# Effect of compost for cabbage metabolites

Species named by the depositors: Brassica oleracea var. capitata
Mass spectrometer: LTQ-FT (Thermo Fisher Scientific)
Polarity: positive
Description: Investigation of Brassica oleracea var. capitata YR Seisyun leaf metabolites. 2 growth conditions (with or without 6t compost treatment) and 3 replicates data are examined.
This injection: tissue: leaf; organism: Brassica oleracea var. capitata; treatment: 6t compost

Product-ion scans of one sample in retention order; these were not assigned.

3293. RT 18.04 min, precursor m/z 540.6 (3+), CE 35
m/z (Th) | 183.0 | 197.0 | 229.5 | 231.6 | 298.4 | 310.2 | 347.4 | 379.0 | 393.9 | 425.8 | 435.0 | 454.5 | 458.0 | 476.3 | 482.4 | 496.1 | 497.9 | 512.5 | 522.4 | 531.4 | 709.3 | 736.3
rel. int. | 185 | 129 | 627 | 174 | 189 | 395 | 484 | 235 | 1000 | 286 | 242 | 172 | 162 | 146 | 336 | 823 | 417 | 313 | 532 | 690 | 473 | 843

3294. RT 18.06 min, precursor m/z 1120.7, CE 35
m/z (Th) | 443.0 | 486.9 | 602.0 | 605.3 | 766.0 | 767.0 | 799.2 | 818.3 | 835.3 | 836.6 | 880.0 | 881.9 | 889.6 | 891.6 | 930.4 | 990.0 | 1007.8 | 1010.6 | 1034.3 | 1036.8 | 1049.1 | 1093.9
rel. int. | 122 | 48 | 106 | 122 | 108 | 275 | 74 | 123 | 102 | 98 | 48 | 110 | 211 | 66 | 203 | 1000 | 269 | 298 | 92 | 91 | 109 | 417

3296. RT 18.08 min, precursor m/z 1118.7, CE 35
m/z (Th) | 745.5 | 811.5 | 896.6 | 906.5 | 907.9 | 1046.5 | 1082.2
rel. int. | 282 | 1000 | 198 | 417 | 476 | 694 | 171

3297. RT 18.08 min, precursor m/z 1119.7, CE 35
m/z (Th) | 416.3 | 539.1 | 617.3 | 819.3 | 972.9 | 996.8 | 1039.5 | 1045.2 | 1045.9 | 1071.7 | 1083.2 | 1091.6
rel. int. | 797 | 258 | 322 | 321 | 695 | 594 | 96 | 297 | 145 | 366 | 1000 | 456

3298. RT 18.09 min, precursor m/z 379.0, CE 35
m/z (Th) | 310.1 | 311.0
rel. int. | 396 | 1000

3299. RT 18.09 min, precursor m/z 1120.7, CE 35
m/z (Th) | 604.1 | 622.3 | 646.2 | 651.4 | 678.6 | 785.5 | 819.4 | 864.0 | 870.0 | 877.8 | 879.6 | 890.1 | 914.7 | 922.6 | 990.2 | 1010.6 | 1039.3 | 1062.8 | 1072.1 | 1088.6 | 1093.7 | 1102.4
rel. int. | 76 | 59 | 131 | 88 | 115 | 188 | 490 | 157 | 195 | 512 | 33 | 144 | 152 | 53 | 1000 | 217 | 856 | 145 | 96 | 83 | 127 | 127

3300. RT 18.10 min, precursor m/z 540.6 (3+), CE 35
m/z (Th) | 230.5 | 231.4 | 273.6 | 304.1 | 309.2 | 310.2 | 311.1 | 327.2 | 350.3 | 379.2 | 381.1 | 411.3 | 472.6 | 480.2 | 492.8 | 494.1 | 495.2 | 496.2 | 505.5 | 525.7 | 700.5 | 736.5
rel. int. | 86 | 549 | 159 | 355 | 512 | 98 | 72 | 157 | 67 | 308 | 67 | 103 | 123 | 140 | 244 | 162 | 487 | 350 | 77 | 736 | 758 | 1000

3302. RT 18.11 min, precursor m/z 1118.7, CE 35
m/z (Th) | 818.5 | 919.8 | 1087.2 | 1091.9
rel. int. | 293 | 379 | 720 | 1000

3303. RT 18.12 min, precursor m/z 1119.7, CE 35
m/z (Th) | 1054.0 | 1092.7 | 1101.2
rel. int. | 498 | 118 | 1000

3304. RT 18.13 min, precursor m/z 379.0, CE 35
m/z (Th) | 310.0 | 311.0
rel. int. | 331 | 1000

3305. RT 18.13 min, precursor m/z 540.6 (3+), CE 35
m/z (Th) | 229.1 | 244.8 | 245.8 | 293.3 | 310.0 | 336.6 | 367.0 | 377.6 | 383.4 | 409.1 | 443.3 | 463.5 | 486.3 | 491.1 | 491.7 | 509.7 | 510.4 | 511.5 | 559.1 | 702.1 | 736.0 | 740.0
rel. int. | 190 | 248 | 180 | 208 | 283 | 200 | 275 | 410 | 181 | 279 | 289 | 173 | 700 | 604 | 1000 | 254 | 352 | 255 | 197 | 174 | 396 | 328

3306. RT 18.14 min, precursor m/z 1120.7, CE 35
m/z (Th) | 674.3 | 766.2 | 777.7 | 878.0 | 879.9 | 946.8 | 964.6 | 990.2 | 991.2 | 994.0 | 994.8 | 1088.3 | 1092.8
rel. int. | 169 | 89 | 100 | 994 | 156 | 375 | 285 | 1000 | 233 | 194 | 113 | 703 | 785

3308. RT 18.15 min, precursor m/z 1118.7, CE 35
m/z (Th) | 827.6 | 1054.7 | 1100.0
rel. int. | 517 | 323 | 1000

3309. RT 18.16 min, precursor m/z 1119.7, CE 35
m/z (Th) | 473.3 | 796.4 | 1058.6 | 1083.4
rel. int. | 353 | 437 | 144 | 1000

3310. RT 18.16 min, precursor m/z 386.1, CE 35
m/z (Th) | 143.1 | 209.1 | 240.0 | 256.9 | 311.0 | 341.3 | 368.0
rel. int. | 15 | 90 | 89 | 1000 | 110 | 15 | 20

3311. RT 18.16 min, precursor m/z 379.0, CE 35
m/z (Th) | 310.0 | 311.0
rel. int. | 303 | 1000

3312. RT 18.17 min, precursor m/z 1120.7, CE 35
m/z (Th) | 512.2 | 661.1 | 679.2 | 734.7 | 777.9 | 796.5 | 848.3 | 863.7 | 877.7 | 878.4 | 879.6 | 889.9 | 959.5 | 970.0 | 990.0 | 1007.8 | 1009.9 | 1010.8 | 1023.5 | 1089.5 | 1093.8 | 1103.8
rel. int. | 73 | 94 | 173 | 92 | 305 | 412 | 126 | 278 | 241 | 126 | 157 | 697 | 130 | 267 | 881 | 409 | 158 | 69 | 233 | 239 | 1000 | 126

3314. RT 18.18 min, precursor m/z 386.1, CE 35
m/z (Th) | 143.2 | 209.0 | 240.0 | 257.1 | 311.0 | 341.2 | 368.0
rel. int. | 11 | 90 | 96 | 1000 | 104 | 15 | 22

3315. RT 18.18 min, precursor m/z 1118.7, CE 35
m/z (Th) | 665.6 | 776.3 | 1036.7 | 1052.5
rel. int. | 870 | 701 | 752 | 1000

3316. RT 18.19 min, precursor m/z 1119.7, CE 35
m/z (Th) | 610.4 | 675.1 | 910.4 | 973.5 | 1031.8 | 1076.2 | 1086.6 | 1091.5
rel. int. | 254 | 706 | 1000 | 548 | 701 | 409 | 225 | 459

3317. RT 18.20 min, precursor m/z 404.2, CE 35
m/z (Th) | 180.1 | 184.2 | 188.9 | 224.9 | 231.1 | 261.7 | 264.2 | 272.1 | 285.0 | 286.9 | 322.2 | 387.5 | 394.8
rel. int. | 162 | 56 | 412 | 468 | 271 | 126 | 135 | 206 | 269 | 110 | 101 | 763 | 1000

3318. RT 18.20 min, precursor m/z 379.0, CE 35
m/z (Th) | 310.0 | 311.0
rel. int. | 402 | 1000

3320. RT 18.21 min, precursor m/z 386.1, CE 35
m/z (Th) | 131.2 | 209.0 | 240.0 | 257.0 | 293.1 | 311.0 | 341.3 | 368.0
rel. int. | 12 | 114 | 84 | 1000 | 11 | 118 | 13 | 21

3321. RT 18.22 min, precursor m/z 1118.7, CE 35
m/z (Th) | 589.6 | 780.2
rel. int. | 118 | 1000

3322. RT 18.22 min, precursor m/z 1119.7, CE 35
m/z (Th) | 569.3 | 661.1 | 784.4 | 793.8 | 991.2 | 998.6 | 1054.9 | 1085.3
rel. int. | 193 | 446 | 308 | 189 | 508 | 88 | 1000 | 254

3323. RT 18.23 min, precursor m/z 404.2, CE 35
m/z (Th) | 134.2 | 195.4 | 204.3 | 205.2 | 207.3 | 225.3 | 240.0 | 283.7 | 301.3 | 302.1 | 307.8 | 309.9 | 344.9 | 348.3 | 351.4 | 358.0 | 360.9 | 361.9 | 372.4 | 385.9 | 399.3
rel. int. | 353 | 215 | 596 | 501 | 1000 | 399 | 486 | 440 | 764 | 723 | 242 | 698 | 732 | 226 | 612 | 212 | 487 | 165 | 598 | 375 | 836

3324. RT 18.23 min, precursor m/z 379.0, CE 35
m/z (Th) | 310.0 | 311.0
rel. int. | 304 | 1000

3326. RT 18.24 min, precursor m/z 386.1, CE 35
m/z (Th) | 143.2 | 209.0 | 239.9 | 257.0 | 293.0 | 311.0 | 367.9
rel. int. | 12 | 86 | 82 | 1000 | 13 | 120 | 20

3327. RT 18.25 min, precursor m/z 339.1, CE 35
m/z (Th) | 119.0 | 147.1
rel. int. | 26 | 1000

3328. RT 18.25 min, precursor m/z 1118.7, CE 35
m/z (Th) | 438.4 | 615.3 | 757.6 | 989.5 | 1060.5 | 1063.8 | 1099.4
rel. int. | 110 | 128 | 121 | 189 | 66 | 60 | 1000
